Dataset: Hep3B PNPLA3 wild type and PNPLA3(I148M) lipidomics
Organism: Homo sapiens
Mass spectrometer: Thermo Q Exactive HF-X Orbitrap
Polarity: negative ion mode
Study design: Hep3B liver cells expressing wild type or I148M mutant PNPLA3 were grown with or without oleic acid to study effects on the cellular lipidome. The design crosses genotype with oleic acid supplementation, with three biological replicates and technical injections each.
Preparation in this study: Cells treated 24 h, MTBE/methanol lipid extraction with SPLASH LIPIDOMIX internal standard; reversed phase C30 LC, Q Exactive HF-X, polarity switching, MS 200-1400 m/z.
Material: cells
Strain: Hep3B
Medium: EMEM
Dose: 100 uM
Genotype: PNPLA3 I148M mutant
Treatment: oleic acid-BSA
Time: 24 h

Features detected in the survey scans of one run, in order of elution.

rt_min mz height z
9.33 559.4004 7.3e4 -
9.34 898.5612 1.3e5 1
9.34 590.4196 3.7e4 -
9.34 285.2072 3.7e4 -
9.36 1054.6538 3.0e5 1
9.36 430.0691 5.2e4 -
9.36 679.4724 4.7e4 -
9.36 678.4716 4.6e4 -
9.37 387.1028 4.1e4 -
9.39 916.5331 7.8e4 -
9.39 831.5036 6.4e4 -
9.39 786.5307 4.0e4 -
9.39 629.4432 3.7e4 -
9.40 839.5066 8.4e4 1
9.40 918.5467 6.5e4 -
9.40 811.5363 5.3e4 -
9.40 401.0828 3.9e4 -
9.42 294.9512 3.8e4 -
9.43 1287.7425 8.2e4 1
9.43 917.5365 6.3e4 -
9.43 984.5206 5.0e4 -
9.43 242.1760 4.2e4 -
9.43 896.4679 4.1e4 -
9.45 1086.6792 7.9e4 1
9.45 836.5452 7.7e4 1
9.45 1177.7211 5.1e4 -
9.45 907.4904 3.9e4 -
9.45 215.1285 3.7e4 -
9.46 797.5343 2.5e5 -
9.48 771.5669 2.3e5 1
9.48 754.5049 7.9e4 -
9.48 878.4718 5.5e4 -
9.48 946.4590 5.0e4 -
9.48 514.8932 4.1e4 -
9.48 924.5774 4.0e4 -
9.48 460.1188 4.0e4 -
9.48 846.5372 3.8e4 -
9.49 742.5489 1.6e5 1
9.49 689.4954 9.3e4 -
9.49 661.4651 8.6e4 -
9.49 1014.4470 3.9e4 -
9.51 952.4761 6.2e4 1
9.52 816.5015 2.8e5 1
9.52 210.9688 5.8e4 -
9.52 866.5174 3.7e4 -
9.54 688.4920 2.3e5 -
9.54 884.4883 1.2e5 1
9.54 275.0764 7.3e4 -
9.54 369.3372 4.6e4 -
9.56 975.5214 1.5e5 1
9.56 1043.5101 6.7e4 -
9.56 520.9104 3.9e4 -
9.57 608.4507 8.9e4 -
9.57 1020.4634 4.6e4 -
9.57 230.9860 4.3e4 -
9.58 828.4801 1.6e5 1
9.58 652.4560 6.7e4 -
9.58 540.4634 4.8e4 -
9.58 212.9645 4.7e4 -
9.60 721.5508 3.2e5 1
9.60 706.4669 1.7e5 1
9.60 775.6163 4.1e4 -
9.62 896.4677 8.2e4 1
9.63 564.4035 3.3e5 1
9.63 660.4614 2.1e5 -
9.63 666.4931 5.7e4 -
9.63 783.5869 4.8e4 -
9.63 820.5706 4.1e4 -
9.63 356.1440 4.0e4 -
9.63 242.1760 3.7e4 -
9.65 935.5872 8.4e4 1
9.65 870.5233 5.0e4 -
9.65 819.5602 3.8e4 -
9.66 874.5607 1.9e5 1
9.66 966.5834 3.8e4 -
9.67 978.4924 5.7e4 -
9.69 818.5560 6.5e4 -
9.71 922.4835 9.8e4 -
9.71 748.6169 4.3e4 -
9.72 854.4959 2.4e5 1
9.72 951.2342 6.7e4 -
9.74 910.5039 1.1e5 1
9.74 892.5326 8.8e4 1
9.74 901.5046 7.1e4 1
9.74 540.3889 5.8e4 -
9.74 239.0922 5.7e4 -
9.74 937.5103 5.7e4 -
9.74 595.3251 5.5e4 -
9.74 830.5936 5.0e4 -
9.75 573.4164 1.5e5 -
9.75 816.6077 1.1e5 -
9.75 815.5631 5.3e4 -
9.75 383.3532 4.5e4 -
9.75 329.2331 3.9e4 -
9.77 714.5082 2.7e5 -
9.77 1084.6634 2.6e5 1
9.77 993.4935 1.7e5 -
9.77 780.5196 1.4e5 1
9.77 207.0883 6.9e4 -
9.77 806.5361 6.2e4 -
9.77 302.8282 6.0e4 -
9.78 1339.7346 2.0e5 1
9.78 1225.7416 1.9e5 1
9.78 1061.4805 8.9e4 -
9.78 987.4772 8.1e4 -
9.78 527.4665 4.6e4 -
9.78 482.3359 4.0e4 -
9.80 842.5168 2.7e5 1
9.80 795.6352 1.7e5 -
9.80 693.4713 1.5e5 -
9.80 804.4804 9.4e4 -
9.80 765.5771 9.2e4 -
9.80 869.5224 8.7e4 -
9.80 221.8785 7.2e4 -
9.80 227.0921 7.1e4 -
9.80 574.4191 6.8e4 -
9.80 804.5751 4.7e4 -
9.81 833.5652 7.0e4 -
9.83 759.5185 3.2e5 -
9.83 820.5193 7.6e4 -
9.83 221.1543 7.2e4 -
9.83 794.5580 5.9e4 -
9.84 827.5550 9.0e4 -
9.84 812.5859 8.8e4 -
9.84 210.8836 4.5e4 -
9.85 777.5391 2.4e5 -
9.85 764.5239 1.8e5 -
9.85 297.1622 7.3e4 -
9.87 473.2824 2.6e5 -
9.87 742.6315 1.6e5 -
9.87 455.4104 1.1e5 -
9.87 483.4419 7.6e4 -
9.89 1613.0649 3.1e5 1
9.89 860.5904 2.9e5 -
9.89 214.3818 2.6e5 -
9.89 875.9350 2.2e5 -
9.89 1081.4787 2.1e5 -
9.89 885.0064 1.5e5 -
9.89 819.5195 1.4e5 -
9.89 302.8325 1.3e5 -
9.89 221.1401 1.3e5 -
9.89 219.8782 1.2e5 -
9.89 967.4958 1.1e5 1
9.89 1859.0421 9.7e4 -
9.89 846.5292 7.7e4 -
9.90 214.3848 3.2e5 -
9.90 884.4367 3.0e5 -
9.90 701.5842 2.9e5 1
9.90 891.2335 2.0e5 -
9.90 1718.0579 1.9e5 1
9.90 220.8895 1.7e5 -
9.90 220.8830 1.7e5 -
9.90 232.9313 1.6e5 -
9.90 1149.4671 1.4e5 -
9.90 1573.0894 1.2e5 -
9.90 221.1343 1.2e5 -
9.90 876.9208 1.2e5 -
9.90 892.2542 1.1e5 -
9.91 299.9189 3.0e5 -
9.91 1790.0560 2.7e5 1
9.91 1087.4949 1.8e5 1
9.91 727.6004 1.7e5 1
9.91 729.6151 1.5e5 -
9.91 901.5068 1.4e5 -
9.91 743.5959 1.3e5 -
9.91 839.6183 1.2e5 -
9.91 236.1051 8.8e4 -
9.91 233.9302 8.5e4 -
9.93 1020.5121 2.7e5 1
9.93 481.3322 1.9e5 -
9.93 861.5930 1.3e5 -
9.93 211.0971 6.3e4 -
9.94 922.6116 1.1e5 -
9.96 836.5418 1.6e5 -
9.97 841.6279 7.9e4 -
9.97 721.4945 7.6e4 -
9.99 664.4768 1.4e5 -
9.99 687.4811 1.1e5 -
9.99 407.1687 1.1e5 -
9.99 486.9972 5.0e4 -
10.00 763.5620 1.9e5 1
10.00 271.0160 1.5e5 -
10.00 977.5373 9.0e4 -
10.00 218.8776 4.4e4 -
10.02 232.9864 6.6e4 -
10.04 1297.7635 1.5e5 1
10.05 384.9354 8.5e4 -
10.05 936.5202 4.7e4 -
10.05 629.4434 4.1e4 -
10.07 868.5322 1.5e5 -
10.07 748.5699 1.4e5 -
10.07 927.5237 1.2e5 1
10.07 892.4665 8.0e4 1
10.07 529.3901 6.7e4 -
10.07 848.4677 5.0e4 -
10.07 961.4623 4.0e4 -
10.08 740.5245 7.4e4 -
10.08 842.4506 5.0e4 -
10.08 826.4839 4.2e4 -
10.09 759.5626 2.8e5 1
